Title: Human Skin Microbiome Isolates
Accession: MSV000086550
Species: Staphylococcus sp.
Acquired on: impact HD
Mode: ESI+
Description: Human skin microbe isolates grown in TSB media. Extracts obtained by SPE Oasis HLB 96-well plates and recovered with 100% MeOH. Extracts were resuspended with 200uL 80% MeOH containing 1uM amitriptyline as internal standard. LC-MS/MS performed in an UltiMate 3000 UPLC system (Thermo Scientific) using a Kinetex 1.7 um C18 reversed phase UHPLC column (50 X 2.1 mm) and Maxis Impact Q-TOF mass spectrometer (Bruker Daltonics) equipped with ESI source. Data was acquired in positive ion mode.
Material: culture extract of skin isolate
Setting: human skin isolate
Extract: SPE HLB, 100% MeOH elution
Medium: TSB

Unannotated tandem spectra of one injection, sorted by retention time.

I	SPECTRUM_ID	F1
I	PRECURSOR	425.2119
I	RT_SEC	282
1. 110.039 10
2. 112.960 12
3. 130.973 63
4. 148.985 39
5. 166.999 16
6. 167.037 10
7. 185.050 38
8. 213.047 14
9. 248.104 15
10. 266.113 100
11. 267.115 17
12. 280.133 10
13. 287.938 6
14. 393.962 10

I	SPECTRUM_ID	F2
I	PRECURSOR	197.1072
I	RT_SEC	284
1. 70.027 38
2. 72.043 13
3. 91.019 26
4. 98.026 60
5. 100.042 13
6. 105.001 28
7. 119.020 19
8. 124.082 35
9. 141.111 17
10. 153.040 13
11. 154.048 100
12. 155.052 10
13. 169.109 37
14. 197.107 58

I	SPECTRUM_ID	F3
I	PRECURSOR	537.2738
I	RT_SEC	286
1. 70.027 8
2. 84.043 4
3. 169.110 6
4. 263.123 13
5. 405.157 4
6. 423.172 4
7. 443.173 13
8. 461.184 100
9. 462.187 26
10. 463.180 7
11. 479.193 35
12. 480.197 7
13. 534.353 4
14. 535.319 4

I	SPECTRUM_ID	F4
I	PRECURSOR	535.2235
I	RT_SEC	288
1. 70.026 15
2. 84.045 12
3. 129.073 14
4. 136.047 17
5. 226.137 13
6. 263.125 20
7. 405.154 21
8. 423.165 13
9. 443.171 30
10. 444.176 11
11. 461.182 100
12. 462.188 28
13. 479.192 33
14. 533.378 37

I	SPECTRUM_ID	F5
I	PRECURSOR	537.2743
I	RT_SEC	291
1. 70.027 6
2. 84.046 7
3. 129.073 8
4. 136.050 5
5. 226.134 6
6. 263.124 15
7. 405.150 5
8. 443.172 23
9. 461.183 100
10. 462.186 23
11. 479.196 28
12. 480.200 5
13. 534.383 14
14. 535.314 7

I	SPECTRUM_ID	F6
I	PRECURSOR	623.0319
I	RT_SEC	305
1. 289.929 7
2. 331.944 13
3. 351.950 9
4. 393.962 25
5. 413.971 14
6. 415.966 15
7. 455.982 23
8. 475.989 23
9. 477.985 39
10. 540.004 100
11. 541.007 9
12. 558.015 35
13. 621.419 7
14. 623.032 78

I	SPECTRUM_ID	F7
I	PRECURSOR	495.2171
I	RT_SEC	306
1. 105.001 83
2. 106.006 5
3. 129.072 4
4. 168.991 5
5. 195.062 9
6. 211.058 10
7. 213.061 6
8. 373.175 7
9. 419.169 4
10. 439.148 18
11. 440.158 7
12. 475.194 5
13. 478.207 5
14. 495.216 100

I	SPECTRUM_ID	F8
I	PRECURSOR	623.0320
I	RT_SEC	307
1. 289.929 8
2. 331.942 15
3. 351.949 8
4. 393.962 23
5. 413.969 15
6. 415.966 14
7. 455.982 22
8. 457.978 7
9. 475.989 23
10. 477.985 38
11. 540.003 100
12. 541.007 10
13. 558.014 33
14. 623.032 89

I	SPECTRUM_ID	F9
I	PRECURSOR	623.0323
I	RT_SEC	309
1. 289.929 9
2. 331.943 13
3. 351.951 11
4. 393.963 27
5. 413.969 15
6. 415.965 14
7. 455.983 21
8. 457.980 6
9. 475.991 22
10. 477.985 41
11. 540.003 100
12. 541.007 9
13. 558.015 36
14. 623.031 84

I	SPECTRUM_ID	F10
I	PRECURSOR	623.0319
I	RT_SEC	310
1. 289.929 7
2. 331.942 13
3. 351.950 10
4. 393.963 29
5. 413.970 18
6. 415.966 16
7. 455.983 21
8. 457.979 6
9. 475.990 25
10. 477.985 39
11. 540.005 100
12. 541.006 10
13. 558.016 35
14. 623.032 78

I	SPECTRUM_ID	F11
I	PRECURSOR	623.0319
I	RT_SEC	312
1. 289.930 7
2. 331.943 12
3. 351.950 10
4. 393.963 23
5. 413.969 15
6. 415.966 15
7. 455.983 17
8. 457.980 5
9. 475.989 22
10. 477.985 41
11. 540.004 100
12. 541.005 8
13. 558.015 30
14. 623.032 76

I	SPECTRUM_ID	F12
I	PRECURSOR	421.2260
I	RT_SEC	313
1. 98.942 21
2. 112.962 21
3. 130.973 100
4. 146.956 34
5. 148.986 96
6. 166.998 21
7. 203.025 20
8. 211.125 26
9. 221.036 30
10. 289.930 22
11. 321.135 67
12. 393.963 38
13. 419.177 46
14. 421.223 62

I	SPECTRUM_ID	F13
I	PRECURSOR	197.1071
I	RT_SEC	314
1. 70.027 55
2. 72.043 13
3. 98.026 50
4. 100.042 10
5. 111.997 7
6. 124.081 28
7. 132.928 8
8. 141.112 17
9. 153.039 9
10. 154.048 100
11. 155.052 14
12. 169.108 39
13. 180.082 7
14. 197.106 39

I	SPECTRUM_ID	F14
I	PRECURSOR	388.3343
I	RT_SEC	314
1. 70.026 5
2. 88.041 9
3. 114.058 12
4. 130.972 13
5. 132.072 96
6. 148.988 6
7. 150.087 8
8. 283.248 100
9. 284.255 19
10. 388.329 8

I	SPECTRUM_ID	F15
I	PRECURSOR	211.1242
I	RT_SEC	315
1. 70.027 45
2. 86.060 29
3. 98.027 70
4. 110.026 5
5. 114.061 31
6. 127.056 12
7. 138.100 49
8. 153.042 8
9. 154.048 100
10. 155.050 11
11. 155.128 16
12. 183.126 29
13. 209.108 6
14. 211.123 72

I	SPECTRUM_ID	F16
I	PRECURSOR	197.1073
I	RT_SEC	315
1. 70.026 34
2. 72.043 10
3. 98.026 34
4. 100.042 8
5. 124.083 49
6. 126.049 9
7. 137.042 5
8. 141.111 7
9. 152.080 5
10. 153.040 11
11. 154.047 100
12. 155.053 5
13. 169.109 23
14. 197.107 46

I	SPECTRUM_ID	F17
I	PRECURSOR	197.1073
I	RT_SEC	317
1. 70.026 27
2. 72.043 9
3. 98.026 52
4. 111.994 5
5. 124.081 38
6. 125.041 7
7. 141.110 14
8. 148.984 6
9. 153.040 13
10. 154.049 100
11. 155.051 6
12. 169.110 34
13. 180.081 9
14. 197.107 56

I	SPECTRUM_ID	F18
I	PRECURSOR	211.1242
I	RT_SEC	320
1. 70.027 39
2. 86.061 25
3. 98.027 68
4. 111.995 9
5. 114.060 29
6. 138.100 48
7. 150.045 9
8. 153.038 10
9. 154.047 100
10. 155.129 14
11. 166.098 10
12. 183.128 17
13. 194.100 9
14. 211.122 42

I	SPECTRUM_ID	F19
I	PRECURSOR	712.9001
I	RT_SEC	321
1. 86.062 34
2. 120.051 14
3. 129.073 28
4. 201.103 38
5. 229.098 26
6. 231.061 100
7. 247.055 13
8. 258.091 17
9. 284.148 13
10. 286.121 19
11. 300.145 13
12. 302.102 33
13. 417.137 36
14. 575.505 18

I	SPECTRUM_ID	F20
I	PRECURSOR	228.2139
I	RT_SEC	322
1. 83.048 5
2. 88.040 10
3. 102.058 12
4. 116.076 12
5. 181.074 7
6. 191.157 5
7. 228.213 100

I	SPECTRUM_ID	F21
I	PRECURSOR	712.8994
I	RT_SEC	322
1. 86.061 43
2. 129.073 25
3. 176.015 24
4. 187.122 26
5. 201.102 48
6. 229.100 22
7. 231.061 100
8. 247.058 22
9. 258.093 21
10. 284.145 16
11. 286.127 27
12. 302.102 43
13. 417.135 46
14. 575.502 17

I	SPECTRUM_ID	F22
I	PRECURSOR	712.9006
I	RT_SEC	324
1. 86.061 30
2. 129.072 24
3. 187.124 15
4. 201.102 52
5. 229.102 17
6. 231.062 100
7. 247.057 16
8. 258.093 17
9. 284.145 21
10. 286.128 23
11. 300.143 16
12. 302.105 48
13. 417.136 52
14. 575.502 17

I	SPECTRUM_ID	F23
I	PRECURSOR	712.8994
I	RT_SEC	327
1. 86.061 54
2. 129.073 21
3. 176.015 19
4. 187.120 22
5. 201.102 43
6. 229.098 30
7. 231.062 100
8. 247.056 18
9. 258.092 25
10. 286.124 30
11. 300.142 17
12. 302.105 33
13. 417.139 31
14. 575.506 16

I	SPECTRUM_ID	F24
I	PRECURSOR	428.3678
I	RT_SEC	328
1. 83.050 3
2. 130.975 3
3. 169.111 3
4. 309.266 100
5. 310.269 29
6. 311.277 7
7. 428.365 9

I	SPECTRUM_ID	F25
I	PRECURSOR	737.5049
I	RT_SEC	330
1. 95.053 1
2. 97.066 2
3. 115.005 2
4. 150.983 2
5. 428.157 1
6. 565.519 9
7. 566.521 4
8. 644.012 14
9. 645.013 2
10. 737.504 100

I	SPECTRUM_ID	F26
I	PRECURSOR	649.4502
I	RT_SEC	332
1. 70.025 1
2. 133.057 1
3. 171.052 1
4. 649.450 100

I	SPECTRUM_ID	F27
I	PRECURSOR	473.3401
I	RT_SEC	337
1. 86.025 1
2. 149.114 1
3. 251.030 11
4. 252.031 2
5. 253.035 1
6. 307.097 12
7. 308.099 2
8. 363.163 7
9. 364.165 2
10. 473.339 100

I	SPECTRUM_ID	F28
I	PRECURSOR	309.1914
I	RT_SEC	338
1. 97.041 100
2. 98.944 74
3. 191.091 74
4. 309.190 77

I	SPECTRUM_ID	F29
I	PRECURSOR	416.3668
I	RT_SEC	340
1. 114.060 10
2. 130.972 2
3. 132.073 74
4. 133.075 5
5. 150.086 7
6. 251.031 26
7. 283.249 6
8. 297.267 3
9. 307.093 6
10. 311.282 100
11. 312.285 37
12. 313.291 6
13. 363.168 3
14. 416.366 21

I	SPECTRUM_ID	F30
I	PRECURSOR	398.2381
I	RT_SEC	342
1. 283.250 5
2. 285.235 5
3. 297.273 5
4. 398.237 100

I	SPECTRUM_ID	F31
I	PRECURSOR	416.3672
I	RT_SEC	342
1. 86.061 4
2. 88.041 6
3. 114.060 8
4. 132.073 91
5. 150.087 4
6. 251.029 19
7. 297.265 7
8. 307.097 4
9. 311.282 100
10. 312.284 34
11. 313.286 6
12. 416.366 20

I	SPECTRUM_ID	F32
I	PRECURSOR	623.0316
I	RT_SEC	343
1. 289.930 6
2. 331.942 10
3. 351.950 7
4. 393.962 21
5. 413.969 15
6. 415.966 14
7. 455.982 18
8. 457.977 6
9. 475.989 20
10. 477.985 35
11. 540.004 100
12. 541.007 9
13. 558.015 28
14. 623.032 83

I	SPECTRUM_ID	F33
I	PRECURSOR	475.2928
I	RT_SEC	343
1. 147.090 3
2. 251.030 100
3. 252.033 11
4. 253.038 2
5. 269.040 2
6. 307.097 80
7. 308.101 21
8. 309.107 2
9. 325.109 4
10. 363.163 57
11. 364.167 18
12. 365.168 2
13. 419.225 3
14. 420.229 2

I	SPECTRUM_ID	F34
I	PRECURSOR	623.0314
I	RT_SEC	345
1. 289.930 5
2. 331.943 11
3. 351.950 8
4. 393.962 23
5. 413.970 14
6. 415.966 13
7. 455.982 16
8. 457.976 6
9. 475.989 20
10. 477.985 39
11. 540.004 100
12. 541.004 9
13. 558.015 30
14. 623.031 88

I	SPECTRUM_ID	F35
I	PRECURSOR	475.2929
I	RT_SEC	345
1. 147.088 2
2. 174.993 2
3. 251.031 100
4. 252.034 12
5. 269.041 3
6. 307.097 73
7. 308.101 15
8. 309.104 4
9. 363.162 61
10. 364.167 16
11. 365.166 3
12. 419.224 2
13. 473.338 2

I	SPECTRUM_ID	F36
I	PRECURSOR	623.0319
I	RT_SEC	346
1. 289.930 7
2. 331.943 11
3. 351.949 9
4. 393.962 21
5. 413.970 13
6. 415.966 13
7. 455.982 19
8. 457.977 5
9. 475.988 20
10. 477.985 36
11. 540.003 100
12. 541.006 10
13. 558.013 34
14. 623.031 89

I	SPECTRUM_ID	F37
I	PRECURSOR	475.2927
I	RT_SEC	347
1. 147.090 3
2. 174.994 3
3. 225.018 2
4. 251.030 100
5. 252.032 13
6. 269.042 3
7. 307.097 92
8. 308.101 15
9. 309.105 2
10. 363.163 71
11. 364.165 23
12. 365.171 4
13. 419.236 3
14. 473.329 5

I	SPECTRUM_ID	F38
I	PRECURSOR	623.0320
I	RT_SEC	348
1. 289.930 7
2. 331.942 11
3. 351.953 8
4. 393.963 19
5. 413.969 14
6. 415.965 14
7. 455.982 18
8. 457.979 6
9. 475.989 21
10. 477.985 37
11. 540.004 100
12. 541.007 9
13. 558.014 32
14. 623.032 90

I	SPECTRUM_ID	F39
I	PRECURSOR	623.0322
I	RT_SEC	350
1. 289.930 7
2. 331.943 11
3. 351.952 9
4. 393.964 21
5. 413.969 15
6. 415.967 13
7. 455.982 18
8. 457.980 6
9. 475.989 21
10. 477.985 35
11. 540.004 100
12. 541.006 9
13. 558.014 31
14. 623.031 80

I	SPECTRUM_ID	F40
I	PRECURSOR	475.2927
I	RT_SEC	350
1. 147.091 2
2. 231.058 2
3. 251.030 98
4. 252.035 14
5. 253.039 2
6. 269.045 2
7. 307.096 100
8. 308.102 22
9. 309.103 2
10. 325.107 2
11. 363.163 60
12. 364.166 22
13. 365.168 3
14. 419.226 5

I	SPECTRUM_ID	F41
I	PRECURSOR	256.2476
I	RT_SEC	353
1. 74.022 3
2. 88.040 15
3. 97.066 3
4. 102.058 17
5. 116.075 6
6. 130.096 4
7. 130.974 2
8. 144.110 4
9. 158.126 2
10. 256.247 100

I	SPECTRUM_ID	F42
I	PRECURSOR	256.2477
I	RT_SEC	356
1. 88.041 18
2. 95.051 4
3. 102.058 15
4. 130.971 7
5. 172.144 4
6. 183.034 4
7. 197.107 4
8. 256.247 100

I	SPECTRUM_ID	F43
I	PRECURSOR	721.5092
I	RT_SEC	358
1. 123.086 3
2. 135.087 4
3. 231.062 3
4. 307.105 3
5. 311.250 4
6. 313.263 3
7. 437.190 6
8. 547.474 6
9. 548.473 3
10. 549.483 26
11. 550.489 13
12. 551.497 10
13. 721.509 100

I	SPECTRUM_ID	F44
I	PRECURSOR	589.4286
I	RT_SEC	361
1. 304.243 4
2. 305.256 2
3. 558.018 3
4. 589.428 100

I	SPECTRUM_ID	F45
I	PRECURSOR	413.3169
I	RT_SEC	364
1. 119.054 3
2. 311.281 35
3. 312.287 10
4. 411.297 4
5. 413.316 100

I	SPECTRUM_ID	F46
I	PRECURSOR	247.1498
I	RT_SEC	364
1. 91.021 4
2. 107.030 12
3. 120.050 28
4. 124.057 100
5. 148.061 16
6. 154.047 24
7. 165.089 9

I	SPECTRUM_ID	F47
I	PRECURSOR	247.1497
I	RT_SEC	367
1. 98.027 16
2. 107.029 8
3. 120.051 26
4. 124.057 100
5. 148.059 33
6. 149.066 5
7. 153.039 10
8. 154.048 29
9. 165.089 15
10. 181.074 6

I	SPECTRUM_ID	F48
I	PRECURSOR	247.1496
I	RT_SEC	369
1. 83.023 5
2. 98.026 10
3. 107.029 13
4. 120.050 25
5. 124.058 100
6. 125.060 6
7. 148.061 12
8. 153.040 6
9. 154.048 21
10. 165.088 7
11. 172.089 6
12. 189.095 5

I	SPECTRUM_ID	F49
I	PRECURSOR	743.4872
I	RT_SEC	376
1. 95.051 3
2. 121.071 3
3. 135.089 4
4. 137.103 3
5. 194.982 100
6. 195.984 4
7. 311.246 5
8. 549.485 12
9. 550.490 8
10. 571.463 4
11. 572.458 3
12. 575.500 31
13. 576.508 7
14. 743.484 12

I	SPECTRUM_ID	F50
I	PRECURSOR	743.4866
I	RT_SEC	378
1. 95.050 3
2. 135.089 6
3. 176.967 3
4. 194.981 100
5. 237.205 3
6. 311.246 3
7. 487.239 3
8. 549.489 16
9. 550.492 5
10. 551.512 3
11. 571.467 6
12. 575.500 28
13. 576.506 9
14. 743.484 11

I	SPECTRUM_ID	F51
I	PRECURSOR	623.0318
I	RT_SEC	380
1. 289.930 7
2. 331.943 12
3. 351.951 9
4. 393.963 24
5. 413.973 13
6. 415.966 13
7. 455.982 20
8. 457.978 6
9. 475.989 23
10. 477.985 39
11. 540.004 100
12. 541.005 8
13. 558.016 32
14. 623.032 85

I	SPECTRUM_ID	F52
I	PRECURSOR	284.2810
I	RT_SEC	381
1. 79.017 6
2. 88.040 12
3. 102.059 11
4. 107.049 5
5. 116.075 4
6. 134.067 4
7. 284.280 100

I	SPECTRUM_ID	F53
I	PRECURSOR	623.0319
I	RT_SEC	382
1. 289.930 7
2. 331.943 11
3. 351.949 9
4. 393.962 23
5. 413.971 15
6. 415.965 13
7. 455.981 18
8. 457.980 6
9. 475.990 23
10. 477.985 38
11. 540.004 100
12. 541.007 9
13. 558.015 32
14. 623.031 78

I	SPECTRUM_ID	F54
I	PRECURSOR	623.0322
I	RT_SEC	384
1. 289.929 6
2. 331.943 11
3. 351.951 8
4. 393.963 23
5. 413.970 14
6. 415.965 12
7. 455.983 19
8. 457.978 6
9. 475.989 21
10. 477.984 36
11. 540.003 100
12. 541.006 9
13. 558.015 32
14. 623.031 83

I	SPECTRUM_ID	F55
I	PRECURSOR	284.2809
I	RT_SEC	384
1. 83.049 5
2. 88.040 13
3. 102.059 12
4. 116.076 7
5. 135.087 7
6. 240.253 5
7. 284.280 100

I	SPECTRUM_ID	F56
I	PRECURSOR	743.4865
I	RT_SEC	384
1. 194.982 100
2. 195.983 4
3. 237.203 5
4. 239.222 4
5. 311.246 5
6. 381.290 5
7. 385.231 5
8. 549.484 14
9. 550.491 5
10. 551.500 4
11. 571.468 7
12. 575.503 41
13. 576.506 11
14. 743.487 17

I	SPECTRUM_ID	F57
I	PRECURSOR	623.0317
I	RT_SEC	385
1. 289.930 6
2. 331.944 11
3. 351.950 8
4. 393.962 25
5. 413.970 15
6. 415.965 12
7. 455.983 22
8. 457.977 7
9. 475.989 22
10. 477.985 36
11. 540.004 100
12. 541.007 9
13. 558.015 35
14. 623.032 84

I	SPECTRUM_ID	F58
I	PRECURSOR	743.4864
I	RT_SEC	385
1. 123.088 2
2. 135.087 4
3. 149.106 3
4. 194.982 100
5. 195.984 4
6. 237.206 4
7. 385.224 3
8. 549.487 14
9. 550.488 7
10. 571.466 3
11. 572.471 3
12. 575.504 30
13. 576.509 8
14. 743.482 12

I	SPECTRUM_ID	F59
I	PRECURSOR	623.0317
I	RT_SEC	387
1. 289.929 6
2. 331.942 14
3. 351.950 10
4. 393.963 23
5. 413.969 15
6. 415.966 12
7. 455.983 20
8. 457.976 6
9. 475.989 24
10. 477.985 39
11. 540.003 100
12. 541.006 9
13. 558.014 34
14. 623.032 81

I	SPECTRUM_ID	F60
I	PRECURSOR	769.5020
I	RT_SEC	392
1. 194.981 100
2. 195.983 5
3. 198.954 5
4. 265.235 2
5. 487.241 2
6. 575.505 15
7. 576.504 8
8. 577.513 3
9. 597.484 10
10. 598.489 3
11. 615.504 2
12. 766.475 7
13. 767.470 2
14. 769.499 15

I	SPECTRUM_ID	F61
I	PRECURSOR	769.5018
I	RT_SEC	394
1. 176.968 2
2. 194.981 100
3. 195.986 7
4. 198.953 3
5. 487.237 2
6. 575.502 19
7. 576.505 7
8. 577.502 3
9. 597.485 7
10. 598.490 3
11. 615.507 2
12. 766.473 7
13. 767.478 2
14. 769.501 16

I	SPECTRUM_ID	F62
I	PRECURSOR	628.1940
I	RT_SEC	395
1. 167.031 12
2. 223.045 54
3. 224.046 18
4. 225.025 49
5. 266.986 13
6. 281.037 23
7. 284.997 38
8. 285.998 14
9. 299.048 50
10. 300.050 19
11. 355.060 100
12. 356.058 34
13. 357.061 20
14. 359.019 31

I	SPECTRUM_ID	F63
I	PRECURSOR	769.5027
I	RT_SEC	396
1. 109.066 1
2. 111.084 2
3. 194.981 100
4. 195.984 3
5. 198.953 4
6. 237.203 2
7. 487.244 2
8. 575.500 14
9. 576.507 9
10. 597.481 4
11. 598.494 2
12. 766.471 5
13. 767.474 1
14. 769.500 14

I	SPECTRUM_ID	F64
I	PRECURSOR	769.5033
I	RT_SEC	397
1. 121.071 3
2. 176.970 2
3. 194.981 100
4. 195.986 3
5. 196.985 2
6. 198.954 5
7. 265.240 2
8. 575.501 14
9. 576.507 6
10. 577.507 4
11. 597.483 9
12. 598.488 4
13. 766.470 5
14. 769.500 18

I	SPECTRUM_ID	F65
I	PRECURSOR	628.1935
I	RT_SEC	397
1. 73.008 18
2. 167.030 21
3. 223.044 74
4. 225.023 36
5. 266.984 22
6. 284.996 61
7. 285.999 21
8. 299.049 69
9. 300.049 17
10. 355.059 100
11. 356.060 45
12. 357.055 29
13. 359.018 37
14. 625.034 24

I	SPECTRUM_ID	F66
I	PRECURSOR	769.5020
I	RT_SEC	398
1. 109.069 2
2. 121.072 2
3. 176.971 2
4. 194.981 100
5. 195.984 4
6. 198.954 5
7. 575.503 18
8. 576.506 6
9. 577.513 2
10. 597.487 7
11. 598.490 3
12. 766.469 5
13. 767.488 2
14. 769.503 18

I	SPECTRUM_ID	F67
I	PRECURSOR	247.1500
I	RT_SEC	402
1. 70.027 6
2. 83.025 3
3. 98.029 4
4. 107.028 10
5. 120.050 19
6. 124.057 100
7. 125.060 9
8. 148.061 27
9. 154.048 24
10. 165.089 8
11. 189.090 4

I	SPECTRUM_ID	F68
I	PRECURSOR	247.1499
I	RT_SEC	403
1. 83.023 6
2. 98.025 3
3. 105.038 3
4. 107.028 6
5. 120.051 13
6. 124.057 100
7. 125.055 4
8. 148.060 19
9. 154.048 12
10. 163.071 2
11. 165.090 9
12. 189.090 3

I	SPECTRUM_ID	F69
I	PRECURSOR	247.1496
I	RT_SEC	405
1. 83.026 4
2. 98.027 6
3. 107.028 6
4. 120.050 16
5. 124.057 100
6. 125.058 7
7. 148.060 25
8. 154.048 8
9. 165.088 9

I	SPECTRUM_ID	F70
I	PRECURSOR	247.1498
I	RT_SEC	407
1. 83.024 5
2. 98.028 5
3. 107.028 10
4. 120.050 15
5. 124.057 100
6. 125.061 7
7. 126.049 2
8. 148.061 30
9. 153.043 2
10. 154.047 16
11. 165.088 6

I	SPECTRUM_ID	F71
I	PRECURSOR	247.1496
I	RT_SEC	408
1. 83.023 6
2. 98.026 11
3. 107.030 17
4. 108.029 4
5. 111.995 4
6. 120.052 13
7. 124.058 100
8. 125.059 12
9. 148.060 24
10. 153.042 3
11. 154.048 10
12. 165.089 11
13. 172.087 4
14. 189.089 4

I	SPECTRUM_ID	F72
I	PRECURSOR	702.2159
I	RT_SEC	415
1. 167.032 13
2. 223.045 51
3. 225.025 23
4. 281.036 16
5. 284.997 39
6. 299.050 53
7. 300.049 14
8. 341.009 14
9. 355.060 100
10. 356.061 44
11. 357.058 19
12. 359.019 57
13. 371.092 29
14. 429.081 25

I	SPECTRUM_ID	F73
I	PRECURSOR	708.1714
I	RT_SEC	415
1. 163.984 7
2. 225.021 10
3. 299.054 8
4. 301.048 11
5. 302.047 7
6. 355.059 9
7. 356.060 7
8. 357.057 21
9. 358.059 15
10. 361.018 9
11. 373.091 7
12. 563.501 11
13. 564.501 8
14. 708.172 100

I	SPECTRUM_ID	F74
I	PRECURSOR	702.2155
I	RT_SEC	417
1. 194.981 18
2. 223.045 55
3. 225.026 34
4. 284.996 48
5. 299.048 61
6. 300.049 19
7. 341.009 21
8. 355.059 100
9. 356.061 53
10. 357.057 29
11. 359.018 53
12. 360.021 21
13. 371.091 26
14. 429.082 21

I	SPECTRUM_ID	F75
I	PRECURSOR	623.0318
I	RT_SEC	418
1. 289.931 7
2. 331.943 10
3. 351.950 8
4. 393.962 20
5. 413.969 13
6. 415.966 11
7. 455.984 17
8. 457.978 7
9. 475.989 20
10. 477.985 38
11. 540.004 100
12. 541.006 9
13. 558.014 33
14. 623.032 84

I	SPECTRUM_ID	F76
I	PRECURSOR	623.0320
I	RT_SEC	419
1. 289.930 9
2. 331.942 13
3. 351.951 9
4. 373.955 5
5. 393.964 24
6. 413.969 16
7. 415.966 14
8. 455.983 20
9. 475.988 25
10. 477.985 40
11. 540.004 100
12. 541.005 10
13. 558.014 35
14. 623.032 91

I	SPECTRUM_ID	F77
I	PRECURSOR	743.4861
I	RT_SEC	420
1. 97.067 3
2. 135.088 4
3. 194.981 100
4. 195.984 3
5. 237.202 5
6. 265.237 4
7. 311.249 4
8. 549.487 15
9. 550.491 7
10. 551.494 3
11. 571.469 5
12. 575.502 51
13. 576.505 13
14. 743.484 12

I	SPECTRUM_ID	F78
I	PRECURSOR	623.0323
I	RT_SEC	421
1. 289.931 7
2. 331.943 12
3. 351.950 9
4. 393.963 23
5. 413.971 14
6. 415.966 14
7. 455.983 21
8. 457.978 7
9. 475.990 23
10. 477.985 38
11. 540.004 100
12. 541.007 9
13. 558.015 35
14. 623.032 81

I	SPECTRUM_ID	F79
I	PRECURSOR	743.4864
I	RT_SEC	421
1. 109.069 2
2. 121.071 4
3. 135.089 3
4. 194.981 100
5. 195.986 4
6. 237.205 4
7. 311.245 2
8. 339.280 3
9. 549.487 20
10. 550.491 9
11. 571.466 7
12. 575.502 52
13. 576.504 14
14. 743.486 11

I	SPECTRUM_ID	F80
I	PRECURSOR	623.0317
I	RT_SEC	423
1. 289.929 7
2. 331.942 13
3. 351.950 8
4. 393.963 23
5. 413.971 15
6. 415.965 14
7. 455.983 22
8. 457.978 6
9. 475.989 23
10. 477.986 36
11. 540.004 100
12. 541.007 9
13. 558.015 33
14. 623.032 92

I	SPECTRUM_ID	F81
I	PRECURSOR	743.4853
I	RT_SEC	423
1. 135.089 4
2. 176.968 3
3. 194.981 100
4. 195.985 6
5. 237.204 6
6. 265.238 4
7. 339.277 4
8. 549.487 19
9. 550.491 5
10. 551.494 3
11. 571.467 6
12. 575.502 57
13. 576.507 14
14. 743.485 15

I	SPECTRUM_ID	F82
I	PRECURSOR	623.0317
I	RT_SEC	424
1. 289.929 7
2. 331.943 13
3. 351.949 9
4. 393.963 26
5. 413.970 15
6. 415.966 14
7. 455.983 21
8. 457.979 7
9. 475.988 24
10. 477.985 38
11. 540.004 100
12. 541.006 9
13. 558.016 35
14. 623.031 86

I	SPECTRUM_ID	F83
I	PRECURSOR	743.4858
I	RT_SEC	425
1. 95.052 4
2. 123.086 3
3. 176.970 3
4. 194.981 100
5. 195.985 4
6. 237.204 5
7. 265.238 4
8. 311.247 4
9. 549.486 15
10. 550.491 7
11. 571.469 5
12. 575.503 49
13. 576.506 15
14. 743.487 12

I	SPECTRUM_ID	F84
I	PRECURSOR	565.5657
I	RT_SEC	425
1. 281.280 18
2. 282.266 100
3. 283.270 20
4. 284.275 3
5. 299.291 16
6. 300.295 5
7. 309.315 14
8. 310.298 84
9. 311.303 29
10. 312.306 4
11. 327.324 14
12. 328.326 4
13. 565.558 4

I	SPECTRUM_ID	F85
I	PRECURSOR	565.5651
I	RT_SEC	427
1. 281.280 23
2. 282.265 100
3. 283.268 27
4. 284.278 5
5. 299.293 22
6. 300.295 6
7. 309.312 16
8. 310.298 94
9. 311.302 22
10. 312.306 3
11. 327.324 22
12. 328.330 6
13. 563.375 2
14. 565.564 6

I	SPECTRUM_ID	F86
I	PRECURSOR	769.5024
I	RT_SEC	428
1. 97.067 1
2. 176.970 4
3. 194.981 100
4. 195.986 4
5. 196.991 2
6. 198.955 2
7. 575.503 16
8. 576.504 8
9. 577.506 3
10. 597.484 7
11. 598.487 2
12. 766.467 3
13. 767.475 2
14. 769.502 17

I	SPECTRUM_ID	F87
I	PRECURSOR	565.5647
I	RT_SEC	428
1. 281.281 18
2. 282.265 100
3. 283.269 25
4. 284.277 3
5. 299.292 19
6. 300.296 6
7. 301.299 2
8. 309.315 15
9. 310.298 97
10. 311.303 24
11. 312.310 6
12. 327.325 15
13. 328.327 5
14. 565.572 3

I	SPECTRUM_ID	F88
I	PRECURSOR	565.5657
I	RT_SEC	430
1. 281.281 14
2. 282.266 86
3. 283.269 20
4. 284.276 3
5. 299.293 17
6. 300.296 6
7. 309.315 21
8. 310.298 100
9. 311.301 21
10. 312.310 4
11. 327.326 18
12. 328.328 5
13. 565.569 5

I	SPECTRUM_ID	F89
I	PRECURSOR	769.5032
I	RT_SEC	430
1. 109.068 2
2. 176.969 2
3. 194.982 100
4. 195.985 3
5. 196.985 2
6. 198.953 2
7. 487.241 2
8. 575.503 11
9. 576.508 7
10. 577.507 2
11. 597.483 6
12. 598.489 2
13. 766.474 3
14. 769.506 16

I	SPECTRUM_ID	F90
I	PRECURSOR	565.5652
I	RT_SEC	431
1. 281.281 16
2. 282.265 100
3. 283.269 22
4. 284.275 4
5. 299.292 24
6. 300.297 6
7. 309.314 12
8. 310.299 96
9. 311.301 26
10. 312.307 4
11. 327.326 21
12. 328.330 5
13. 565.562 4

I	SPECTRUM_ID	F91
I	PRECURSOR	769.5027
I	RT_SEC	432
1. 176.970 2
2. 194.981 100
3. 195.984 4
4. 198.952 4
5. 487.238 2
6. 575.502 12
7. 576.503 7
8. 577.509 3
9. 579.536 2
10. 597.483 8
11. 598.485 5
12. 766.470 2
13. 767.483 2
14. 769.502 15
